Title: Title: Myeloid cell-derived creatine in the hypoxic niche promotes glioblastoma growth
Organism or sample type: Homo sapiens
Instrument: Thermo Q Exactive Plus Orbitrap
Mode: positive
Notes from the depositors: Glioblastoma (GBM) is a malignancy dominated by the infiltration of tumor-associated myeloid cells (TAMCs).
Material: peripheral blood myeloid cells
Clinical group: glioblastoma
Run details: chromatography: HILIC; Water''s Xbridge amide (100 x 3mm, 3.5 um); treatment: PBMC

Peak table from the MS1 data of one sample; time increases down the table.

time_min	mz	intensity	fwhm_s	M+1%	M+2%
9.86	283.1894	1.8e5	17	-	-
9.86	250.8079	1.5e5	23	-	-
9.86	310.1129	1.5e5	11	-	-
9.86	136.9300	1.4e5	8	-	-
9.86	233.0785	1.2e5	25	-	-
9.86	136.8837	1.2e5	13	-	-
9.86	277.1047	1.2e5	29	-	-
9.86	378.7854	1.1e5	19	-	-
9.86	114.0316	1.1e5	11	-	-
9.86	314.8444	1.1e5	19	-	-
9.86	98.0003	1.0e5	17	-	-
9.86	350.7639	8.2e4	21	-	-
9.86	196.9522	7.6e4	25	-	-
9.86	127.0866	7.2e4	43	-	-
9.86	485.3024	5.8e4	19	-	-
9.86	540.7422	5.2e4	17	-	-
9.89	376.7875	2.2e5	19	-	-
9.89	438.7881	1.7e5	19	-	-
9.89	314.7871	1.5e5	19	-	-
9.89	266.1518	1.4e5	19	-	-
9.89	538.7442	1.1e5	8	-	-
9.89	126.0549	6.5e4	177	-	-
9.92	79.9926	1.8e5	19	-	-
9.92	76.0757	1.5e5	13	-	-
9.92	258.8784	1.4e5	23	-	-
9.92	360.8135	8.2e4	10	-	-
9.96	162.8994	3.9e5	23	-	-
9.96	434.3122	3.8e5	6	-	-
9.96	129.1386	3.7e5	12	-	-
9.96	129.0658	1.9e5	17	-	-
9.96	216.8677	1.4e5	10	-	-
9.96	260.8577	1.0e5	23	-	-
9.96	112.1120	6.8e4	8	-	-
9.99	258.9357	2.4e5	8	-	-
9.99	80.9537	9.5e4	6	-	-
9.99	247.1662	4.3e4	8	-	-
10.02	180.9872	2.8e5	8	-	-
10.02	163.9719	8.1e4	8	-	-
10.05	222.0049	3.6e5	18	-	-
10.05	168.9460	3.0e5	8	-	-
10.05	296.9179	2.1e5	8	-	-
10.05	101.0709	1.7e5	184	-	-
10.08	390.9362	4.0e5	9	-	-
10.08	203.9773	1.7e5	13	-	-
10.08	199.1077	1.5e5	11	-	-
10.11	262.9819	3.1e5	18	-	-
10.11	449.9815	2.6e5	11	-	-
10.15	202.9435	2.6e5	11	-	-
10.15	575.9761	2.6e5	11	-	-
10.15	166.0167	2.4e5	12	-	-
10.18	694.9858	4.1e5	11	-	-
10.18	121.9743	3.1e5	27	-	-
10.18	130.9577	2.5e5	11	-	-
10.20	328.9536	3.2e5	18	-	-
10.20	146.0689	2.6e5	14	-	-
10.20	105.0299	2.2e5	12	-	-
10.20	68.9958	1.6e5	10	-	-
10.23	105.0376	2.9e5	12	-	-
10.23	64.0023	2.8e5	18	-	-
10.23	104.9635	2.4e5	19	-	-
10.26	76.0393	2.6e5	24	-	-
10.26	63.9977	2.5e5	18	-	-
10.26	298.0244	2.1e5	14	-	-
10.26	518.9899	2.0e5	10	-	-
10.29	543.9820	4.1e5	17	-	-
10.29	514.9674	3.7e5	12	-	-
10.41	64.0102	3.7e5	53	-	-
10.41	104.9794	3.5e5	19	-	-
10.41	64.0298	3.4e5	23	-	-
10.44	654.9676	4.1e5	23	-	-
10.44	736.9691	2.9e5	14	-	-
10.49	62.4863	2.9e5	38	-	-
10.52	93.6675	3.9e5	21	-	-
10.52	108.2497	2.9e5	14	-	-
10.55	496.9584	4.0e5	26	-	-
10.55	64.0023	3.0e5	24	-	-
10.61	78.1071	3.3e5	15	-	-
10.61	268.9479	3.2e5	8	-	-
10.70	268.8427	3.6e5	21	-	-
10.70	90.0913	3.0e5	10	-	-
10.78	480.9263	3.0e5	12	-	-
10.78	93.6679	2.8e5	9	-	-
10.81	147.0160	3.3e5	10	-	-
10.84	187.0859	4.0e5	23	-	-
10.87	268.9154	3.8e5	9	-	-
10.87	134.0187	3.3e5	5	-	-
10.87	204.9673	3.2e5	14	-	-
10.90	81.9878	2.9e5	11	-	-
10.93	188.9745	3.9e5	11	-	-
10.93	542.9270	2.7e5	6	-	-
10.93	161.9927	2.6e5	12	-	-
10.93	202.9434	2.6e5	12	-	-
10.93	378.9211	2.6e5	10	-	-
10.93	522.9243	2.5e5	8	-	-
10.93	398.9235	2.3e5	8	-	-
10.93	122.9643	2.0e5	18	-	-
10.96	212.9358	3.6e5	16	-	-
10.96	226.9305	2.0e5	14	-	-
10.96	310.9129	1.7e5	8	-	-
10.96	203.2230	1.7e5	62	-	-
10.96	217.1046	1.4e5	62	-	-
10.96	628.8871	1.2e5	6	-	-
10.96	120.9404	1.0e5	14	-	-
11.00	178.0086	3.8e5	10	-	-
11.00	318.8999	2.8e5	16	-	-
11.00	358.9181	2.3e5	16	-	-
11.00	274.9104	2.1e5	12	-	-
11.00	266.9231	1.8e5	12	-	-
11.00	199.9905	1.8e5	8	-	-
11.00	262.9815	1.7e5	22	-	-
11.00	524.9037	1.6e5	10	-	-
11.00	526.8835	1.4e5	18	-	-
11.00	146.9255	1.3e5	32	-	-
11.00	239.9832	1.1e5	10	-	-
11.00	404.2065	1.1e5	94	-	-
11.00	356.9389	1.1e5	8	-	-
11.00	546.8857	7.1e4	12	-	-
11.03	222.0049	3.0e5	54	-	-
11.03	134.0447	2.9e5	10	-	-
11.03	252.9284	1.9e5	14	-	-
11.03	67.0418	1.7e5	122	-	-
11.03	354.8764	1.3e5	12	-	-
11.03	312.8920	1.3e5	28	-	-
11.03	270.8946	1.2e5	22	-	-
11.03	248.9125	9.6e4	16	-	-
11.03	112.1121	9.3e4	22	-	-
11.03	442.9005	7.9e4	16	-	-
11.03	103.0866	7.8e4	8	-	-
11.03	400.9023	7.4e4	12	-	-
11.03	396.8741	6.7e4	30	-	-
11.03	334.8737	5.9e4	22	-	-
11.03	286.9429	5.8e4	12	-	-
11.03	632.8462	3.5e4	12	-	-
11.06	305.1568	8.9e4	24	-	-
11.06	500.8596	7.4e4	14	-	-
11.06	288.9308	5.0e4	24	-	-
11.06	170.0923	4.8e4	8	-	-
11.06	208.9384	3.5e4	14	-	-
11.06	323.0024	3.1e4	24	-	-
11.10	93.0650	4.9e4	76	-	-
11.10	286.8683	4.4e4	44	-	-
11.10	89.0707	4.2e4	24	-	-
11.10	142.0863	4.0e4	20	-	-
11.10	89.1073	3.0e4	26	-	-
11.10	115.0632	2.6e4	68	-	-
11.13	261.1309	1.3e5	58	-	-
11.13	332.8945	1.1e5	26	-	-
11.13	250.8916	9.7e4	32	-	-
11.13	354.0118	6.6e4	8	-	-
11.13	290.9101	5.9e4	34	-	-
11.13	393.2091	5.0e4	12	-	-
11.13	84.0808	4.2e4	68	-	-
11.13	123.0844	3.1e4	42	-	-
11.13	111.0916	2.6e4	20	-	-
11.16	90.0913	3.4e5	273	-	-
11.16	74.0600	3.0e5	73	-	-
11.16	122.9455	2.1e5	52	-	-
11.16	184.9199	1.9e5	50	-	-
11.16	88.0757	1.5e5	82	-	-
11.16	228.9097	8.8e4	28	-	-
11.16	374.8922	4.6e4	26	-	-
11.16	121.9696	4.5e4	18	-	-
11.16	290.8840	3.6e4	24	-	-
11.16	111.0553	3.3e4	46	-	-
11.16	122.0712	3.2e4	40	-	-
11.16	626.8370	2.9e4	10	-	-
11.16	447.3463	2.8e4	68	-	-
11.16	254.1600	2.5e4	32	-	-
11.16	102.0662	2.3e4	58	-	-
11.19	542.8571	5.2e4	28	-	-
11.19	242.8787	3.4e4	50	-	-
11.19	171.1128	3.2e4	58	-	-
11.19	480.8566	2.9e4	14	-	-
11.19	146.1176	2.8e4	54	-	-
11.23	143.0816	4.1e4	44	-	-
11.23	178.9249	3.2e4	22	-	-
11.26	309.0943	6.3e4	36	-	-
11.26	284.8891	4.0e4	38	-	-
11.26	100.0392	2.0e4	12	-	-
11.29	135.1015	3.2e4	44	-	-
11.29	308.8502	3.1e4	36	-	-
11.32	102.0549	1.3e5	84	-	-
11.32	60.0577	3.4e4	62	-	-
11.32	152.0706	2.9e4	22	-	-
11.32	458.8747	2.5e4	14	-	-
11.32	195.1128	2.1e4	14	-	-
11.32	161.0920	1.9e4	10	-	-
11.36	328.8659	2.4e4	40	-	-
11.36	365.1573	2.2e4	24	-	-
11.36	174.1278	1.9e4	12	-	-
11.39	77.0709	6.9e4	44	-	-
11.39	204.8833	2.7e4	42	-	-
11.39	437.0427	2.6e4	70	-	-
11.39	381.9922	2.4e4	44	-	-
11.39	115.0947	1.5e4	14	-	-
11.42	218.8599	2.2e4	36	-	-
11.42	163.0009	1.8e4	22	-	-
11.42	284.1706	1.8e4	12	-	-
11.46	370.0521	1.3e5	16	-	-
11.46	392.0341	6.8e4	14	-	-
